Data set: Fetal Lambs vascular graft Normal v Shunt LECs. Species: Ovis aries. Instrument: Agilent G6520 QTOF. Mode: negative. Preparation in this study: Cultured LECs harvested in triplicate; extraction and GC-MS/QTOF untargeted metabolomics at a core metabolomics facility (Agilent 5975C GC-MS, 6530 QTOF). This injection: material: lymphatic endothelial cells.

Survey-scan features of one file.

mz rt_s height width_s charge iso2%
203.003 1706 8.4e2 9 - -
297.246 1706 8.1e2 18 - -
278.944 1707 1.4e3 43 - -
201.110 1707 1.2e3 7 - -
222.027 1707 1.1e3 80 - -
185.154 1707 8.2e2 8 - -
436.861 1708 1.4e3 22 - -
247.055 1708 1.1e3 22 - -
494.941 1708 8.4e2 64 - -
416.271 1708 8.4e2 12 - -
443.256 1709 9.1e2 26 - -
234.925 1709 8.6e2 24 - -
254.903 1710 1.3e3 14 - -
350.854 1711 8.6e2 14 - -
182.961 1712 9.2e2 12 - -
282.250 1713 1.7e3 7 - -
254.900 1713 1.5e3 114 - -
417.246 1713 1.0e3 25 - -
984.998 1713 9.1e2 23 - -
209.005 1713 8.0e2 25 - -
883.000 1714 8.9e2 49 - -
398.862 1715 1.5e3 57 1 -
304.990 1715 1.3e3 9 - -
165.014 1715 1.3e3 11 - -
440.867 1715 1.0e3 4 - -
439.118 1716 9.6e2 6 - -
484.944 1716 9.3e2 27 - -
339.199 1717 1.1e3 21 - -
241.214 1717 8.4e2 25 - -
380.971 1718 1.2e3 8 - -
297.155 1718 1.1e3 16 - -
958.970 1718 9.9e2 33 - -
234.923 1718 8.4e2 11 - -
1040.038 1720 1.6e3 218 - -
476.841 1720 1.5e3 20 - -
342.960 1720 1.0e3 91 - -
434.890 1720 9.7e2 9 - -
250.148 1720 8.0e2 26 - -
304.986 1721 1.2e3 16 - -
958.963 1721 9.5e2 6 - -
